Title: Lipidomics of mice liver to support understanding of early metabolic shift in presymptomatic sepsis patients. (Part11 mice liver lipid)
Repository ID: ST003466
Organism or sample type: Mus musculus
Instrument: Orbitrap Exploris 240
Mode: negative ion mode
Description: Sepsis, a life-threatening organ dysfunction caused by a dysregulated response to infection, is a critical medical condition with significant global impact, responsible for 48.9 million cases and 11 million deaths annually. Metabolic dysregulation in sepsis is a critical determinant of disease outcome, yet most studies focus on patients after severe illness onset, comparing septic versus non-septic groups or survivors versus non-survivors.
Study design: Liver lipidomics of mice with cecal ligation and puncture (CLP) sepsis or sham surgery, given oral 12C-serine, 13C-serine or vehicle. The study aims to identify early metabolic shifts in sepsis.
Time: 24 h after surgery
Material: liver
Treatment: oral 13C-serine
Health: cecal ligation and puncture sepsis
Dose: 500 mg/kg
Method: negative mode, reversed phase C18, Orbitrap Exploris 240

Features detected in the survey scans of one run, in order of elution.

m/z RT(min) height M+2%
886.534 8.20 1.5e5 -
866.455 8.20 1.5e5 -
1498.083 8.20 1.4e5 -
879.194 8.21 9.2e5 76
980.440 8.21 2.7e5 -
789.525 8.21 2.2e5 -
1146.096 8.21 2.1e5 78
902.425 8.21 1.5e5 -
969.171 8.21 1.4e5 -
850.481 8.22 5.5e5 -
790.535 8.23 9.3e5 21
896.562 8.23 8.4e5 20
875.158 8.23 8.1e5 -
595.100 8.23 7.6e5 -
912.453 8.23 7.6e5 -
812.474 8.23 3.6e5 -
1088.126 8.23 2.5e5 -
445.084 8.23 2.5e5 -
878.120 8.23 2.4e5 -
964.551 8.23 2.1e5 -
714.147 8.23 2.0e5 -
1103.052 8.23 1.6e5 52
845.562 8.23 1.2e5 -
958.534 8.24 5.2e5 -
810.566 8.24 4.1e5 -
818.547 8.24 3.1e5 -
877.120 8.24 2.5e5 -
1056.046 8.24 2.2e5 -
1131.131 8.24 1.8e5 -
1042.411 8.24 1.7e5 -
877.483 8.24 1.3e5 -
596.102 8.26 4.8e5 -
1085.128 8.26 4.0e5 95
597.100 8.26 3.2e5 -
821.188 8.26 2.6e5 -
757.192 8.26 2.5e5 71
879.121 8.26 2.3e5 37
880.538 8.26 1.5e5 -
1026.520 8.27 2.6e5 -
814.500 8.27 2.0e5 -
967.173 8.27 1.9e5 -
829.193 8.27 1.9e5 71
793.169 8.28 6.8e5 80
820.188 8.29 3.4e5 -
902.113 8.29 3.3e5 -
892.085 8.29 2.7e5 96
822.186 8.29 1.9e5 -
937.181 8.30 8.5e5 71
568.494 8.30 3.8e5 -
1005.167 8.30 2.9e5 95
1055.151 8.32 2.1e5 28
899.565 8.33 4.7e5 18
929.132 8.34 2.6e5 -
558.466 8.34 1.9e5 -
843.167 8.34 1.9e5 61
965.118 8.34 1.2e5 -
569.498 8.35 1.6e5 -
897.147 8.36 2.1e5 -
803.104 8.36 1.4e5 -
931.133 8.38 3.1e5 54
893.156 8.39 1.1e6 75
636.482 8.39 1.8e5 -
727.108 8.41 4.1e5 56
306.937 8.41 1.5e5 -
817.157 8.42 7.6e5 66
844.511 8.42 1.6e5 -
908.562 8.42 1.5e5 -
816.576 8.43 1.0e6 13
938.468 8.43 7.2e5 -
838.491 8.43 3.6e5 -
1000.439 8.43 2.3e5 -
854.511 8.43 1.9e5 35
922.492 8.43 1.4e5 38
749.441 8.43 1.2e5 -
876.498 8.44 6.4e5 16
1006.455 8.44 3.0e5 26
902.497 8.44 2.7e5 -
1482.054 8.44 2.6e5 48
803.196 8.44 2.6e5 58
824.484 8.44 2.4e5 -
860.467 8.44 2.1e5 -
922.578 8.44 1.3e5 -
235.926 8.45 2.1e5 -
215.868 8.45 2.0e5 -
874.502 8.45 1.9e5 -
239.949 8.45 1.6e5 -
945.491 8.45 1.2e5 -
939.471 8.46 3.8e5 12
798.482 8.46 3.6e5 40
856.597 8.46 2.1e5 -
1068.426 8.46 1.9e5 -
491.359 8.46 1.7e5 -
928.438 8.46 1.4e5 -
892.472 8.46 1.4e5 -
953.123 8.47 5.9e5 80
935.112 8.47 3.0e5 79
863.074 8.47 1.7e5 55
944.485 8.49 1.6e5 -
981.117 8.49 1.5e5 70
863.162 8.50 3.3e5 63
502.138 8.50 1.5e5 -
1027.157 8.50 1.4e5 37
772.528 8.51 5.6e5 16
1097.086 8.52 4.2e5 83
866.591 8.54 1.2e5 -
219.845 8.55 4.5e5 -
221.842 8.55 3.2e5 -
434.872 8.57 1.2e5 -
378.918 8.62 1.5e5 -
812.581 8.63 4.4e5 -
310.931 8.63 2.0e5 -
1023.092 8.63 1.6e5 92
570.847 8.63 1.3e5 -
248.900 8.64 1.3e5 -
502.859 8.64 1.3e5 -
440.889 8.65 2.4e5 -
205.840 8.65 2.3e5 -
207.837 8.65 2.3e5 -
255.822 8.65 1.3e5 -
813.584 8.66 2.5e5 -
304.914 8.68 7.8e5 -
508.876 8.68 1.4e5 -
242.943 8.69 4.0e5 -
832.511 8.69 1.9e5 -
1026.078 8.69 1.3e5 75
878.591 8.70 3.8e5 -
1007.145 8.70 3.5e5 75
372.901 8.70 1.9e5 -
894.482 8.70 1.3e5 -
752.523 8.71 2.1e5 21
843.167 8.71 1.8e5 65
869.165 8.74 2.6e5 96
746.137 8.75 1.3e5 -
833.189 8.75 1.3e5 -
217.866 8.78 1.3e5 -
766.536 8.79 6.9e5 15
884.563 8.79 3.4e5 16
946.533 8.79 1.8e5 -
1014.520 8.80 1.3e5 -
294.885 8.81 1.2e5 -
838.596 8.84 4.4e5 15
887.566 8.85 1.6e5 15
257.819 8.86 1.3e5 -
1247.102 8.92 2.7e5 110
893.153 8.92 2.0e5 -
607.328 8.92 1.9e5 -
252.997 8.93 2.6e5 -
228.960 8.93 2.4e5 -
920.457 8.93 1.2e5 -
790.499 8.94 2.7e5 18
854.591 8.95 7.6e5 18
842.591 8.95 2.0e5 -
852.470 8.95 1.8e5 -
1199.121 8.95 1.7e5 103
894.154 8.95 1.6e5 48
1013.088 8.96 3.5e5 90
996.079 8.96 3.3e5 -
995.078 8.96 2.6e5 -
1131.133 8.96 2.3e5 84
1041.081 8.96 1.2e5 77
954.228 8.99 1.7e5 -
202.079 9.00 7.9e5 -
951.233 9.00 3.7e5 -
788.580 9.00 2.3e5 -
203.087 9.00 2.0e5 -
949.588 9.00 1.4e5 -
1017.086 9.00 1.3e5 -
775.597 9.01 5.1e5 22
1006.122 9.01 4.0e5 73
249.978 9.01 2.6e5 -
1206.495 9.01 1.8e5 -
1026.526 9.01 1.3e5 -
313.078 9.02 4.3e5 17
982.116 9.02 2.3e5 61
231.932 9.02 1.7e5 -
595.100 9.02 1.6e5 -
1083.563 9.02 1.6e5 -
239.949 9.02 1.6e5 -
297.047 9.02 1.5e5 -
1066.513 9.02 1.5e5 56
868.562 9.03 7.0e5 53
1076.537 9.03 6.9e5 25
930.554 9.03 4.7e5 21
890.198 9.03 3.5e5 50
461.116 9.03 3.4e5 29
745.116 9.03 2.3e5 53
998.525 9.03 2.3e5 40
972.202 9.03 2.3e5 -
992.571 9.03 2.0e5 55
863.162 9.03 2.0e5 -
864.164 9.03 1.9e5 42
934.204 9.03 1.8e5 -
935.113 9.03 1.4e5 -
789.583 9.03 1.4e5 -
1040.566 9.03 1.2e5 -
1069.515 9.03 1.2e5 -
1014.566 9.04 6.4e5 21
889.196 9.04 3.5e5 -
936.550 9.04 3.3e5 45
655.068 9.04 3.2e5 38
1138.508 9.04 2.4e5 -
962.553 9.04 2.4e5 44
507.121 9.04 1.6e5 -
1004.538 9.04 1.5e5 56
1012.571 9.04 1.4e5 -
943.184 9.05 6.5e5 107
895.582 9.05 2.7e5 -
1144.526 9.05 2.5e5 32
981.116 9.05 2.5e5 -
801.127 9.05 2.4e5 -
667.140 9.05 2.4e5 -
668.141 9.05 1.9e5 -
935.202 9.05 1.8e5 45
937.110 9.05 1.3e5 -
948.585 9.06 5.0e5 -
977.171 9.06 3.3e5 84
933.203 9.06 1.9e5 -
803.125 9.06 1.6e5 -
1082.554 9.06 1.5e5 -
973.202 9.06 1.4e5 -
465.247 9.06 1.3e5 -
878.501 9.06 1.2e5 -
970.203 9.07 3.0e5 -
1071.167 9.07 2.7e5 -
1030.538 9.07 1.5e5 -
491.359 9.07 1.4e5 -
820.511 9.08 2.3e5 20
953.122 9.09 7.1e5 77
790.539 9.09 5.1e5 20
802.126 9.09 1.9e5 -
766.539 9.11 9.4e5 22
748.528 9.11 8.7e5 16
846.547 9.13 4.5e5 -
904.606 9.14 3.7e5 21
914.535 9.14 1.3e5 -
908.517 9.16 2.1e5 -
847.551 9.16 2.1e5 -
976.505 9.16 1.4e5 -
310.931 9.23 1.8e5 -
1037.120 9.24 1.4e5 84
440.889 9.25 2.1e5 -
219.845 9.28 4.4e5 -
221.842 9.28 2.7e5 -
207.837 9.28 1.9e5 -
205.840 9.28 1.6e5 -
341.049 9.32 4.5e5 -
254.956 9.32 1.7e5 -
790.539 9.34 5.0e5 -
854.591 9.35 5.3e5 18
204.974 9.35 2.3e5 -
299.002 9.36 7.1e5 -
271.007 9.36 1.9e5 -
223.028 9.38 4.1e5 -
698.512 9.38 1.8e5 -
877.214 9.39 2.6e5 75
918.555 9.40 2.9e5 -
1132.478 9.40 2.3e5 -
825.473 9.40 2.1e5 -
1009.547 9.40 2.1e5 -
952.234 9.40 1.8e5 -
821.565 9.41 4.5e5 -
862.534 9.41 4.4e5 -
995.078 9.41 2.0e5 -
951.233 9.41 1.9e5 -
966.550 9.41 1.8e5 -
741.526 9.41 1.6e5 -
1008.474 9.41 1.4e5 -
1019.504 9.41 1.3e5 -
992.494 9.42 2.2e5 -
930.521 9.42 1.9e5 -
942.557 9.42 1.7e5 -
794.547 9.44 1.1e6 41
856.538 9.44 6.6e5 -
1002.520 9.45 1.0e6 -
888.537 9.45 3.7e5 -
1064.491 9.45 3.2e5 -
924.509 9.45 3.0e5 -
956.523 9.45 2.8e5 -
1071.512 9.45 2.6e5 -
740.523 9.45 2.5e5 -
864.534 9.45 1.9e5 -
920.558 9.45 1.3e5 -
805.677 9.46 1.5e5 -
993.498 9.46 1.4e5 -
1018.494 9.46 1.4e5 -
1060.482 9.46 1.3e5 -
946.505 9.46 1.2e5 -
993.165 9.47 1.9e5 -
940.490 9.47 1.6e5 -
202.079 9.48 1.0e6 -
655.068 9.48 3.6e5 44
745.115 9.48 3.0e5 -
746.117 9.48 2.5e5 -
889.251 9.48 2.1e5 -
940.549 9.49 1.1e6 -
728.523 9.49 7.6e5 13
889.197 9.49 5.4e5 -
1070.508 9.49 4.1e5 -
747.117 9.49 2.2e5 -
797.550 9.49 2.0e5 -
1138.497 9.49 1.5e5 -
1133.482 9.49 1.5e5 -
1034.537 9.49 1.3e5 -
1005.220 9.49 1.3e5 85
933.215 9.50 6.1e5 81
863.162 9.50 5.1e5 71
1012.194 9.50 2.5e5 66
976.265 9.50 1.8e5 33
667.141 9.50 1.3e5 -
922.151 9.51 6.7e5 -
1006.124 9.51 5.5e5 70
876.145 9.51 4.9e5 -
975.264 9.51 1.8e5 -
1024.199 9.52 7.3e5 -
980.133 9.52 6.6e5 103
890.198 9.52 6.1e5 46
972.106 9.52 5.8e5 54
990.166 9.52 5.3e5 63
970.109 9.52 5.0e5 -
996.086 9.52 2.4e5 -
949.178 9.52 2.3e5 31
1004.219 9.52 1.3e5 -
936.212 9.53 3.0e5 -
1011.195 9.53 2.5e5 -
1038.121 9.53 1.5e5 -
921.150 9.54 8.3e5 -
977.171 9.54 7.6e5 74
923.149 9.54 6.4e5 29
877.144 9.54 3.6e5 34
310.931 9.54 1.4e5 -
963.118 9.54 1.3e5 64
875.145 9.55 5.6e5 -
998.093 9.55 2.7e5 43
997.089 9.55 2.2e5 -
962.079 9.55 1.6e5 -
970.203 9.57 4.5e5 77
1039.120 9.57 1.5e5 -
1018.203 9.57 1.5e5 -
1052.192 9.57 1.3e5 -
948.180 9.58 3.3e5 -
1095.219 9.58 2.5e5 97
1019.201 9.58 2.2e5 -
1037.119 9.58 1.8e5 -
802.127 9.60 3.8e5 -
219.845 9.60 2.0e5 -
1017.202 9.60 1.6e5 -
221.842 9.60 1.2e5 -
595.100 9.61 4.7e5 -
596.101 9.61 3.0e5 -
767.543 9.61 1.8e5 -
982.226 9.62 4.5e5 54
981.225 9.62 4.5e5 -
661.369 9.62 1.7e5 61
801.127 9.63 4.6e5 -
681.427 9.63 2.1e5 -
652.473 9.64 6.2e5 18
671.398 9.64 2.9e5 46
597.100 9.64 2.0e5 -
910.485 9.64 1.3e5 -
599.500 9.65 1.2e6 15
1052.535 9.65 4.5e5 -
990.566 9.65 4.2e5 -
766.539 9.65 3.7e5 -
595.487 9.65 1.9e5 -
897.152 9.65 1.7e5 -
968.571 9.66 2.2e5 -
371.066 9.66 1.6e5 -
536.504 9.66 1.4e5 -
847.567 9.66 1.3e5 -
984.549 9.67 1.1e6 22
927.516 9.67 2.9e5 -
938.553 9.67 2.3e5 -
874.500 9.67 2.2e5 -
621.521 9.67 1.4e5 -
845.566 9.69 4.1e5 -
1053.539 9.69 3.2e5 -
997.076 9.69 2.6e5 -
743.139 9.70 4.5e5 59
995.078 9.70 2.9e5 -
951.233 9.70 2.3e5 89
1328.049 9.70 1.5e5 65
789.144 9.70 1.4e5 70
1018.086 9.70 1.3e5 -
508.122 9.70 1.2e5 -
888.504 9.71 2.9e5 -
491.359 9.71 2.5e5 -
974.522 9.71 1.9e5 -
953.516 9.71 1.4e5 -
1131.134 9.71 1.4e5 -
923.582 9.72 1.1e6 -
857.600 9.72 1.0e6 -
844.562 9.72 6.4e5 -
877.214 9.72 3.7e5 73
906.557 9.72 3.0e5 -
922.505 9.72 2.7e5 -
912.548 9.72 2.1e5 -
875.508 9.72 1.9e5 -
988.567 9.72 1.3e5 -
1014.089 9.73 7.9e5 -
1013.089 9.73 7.6e5 -
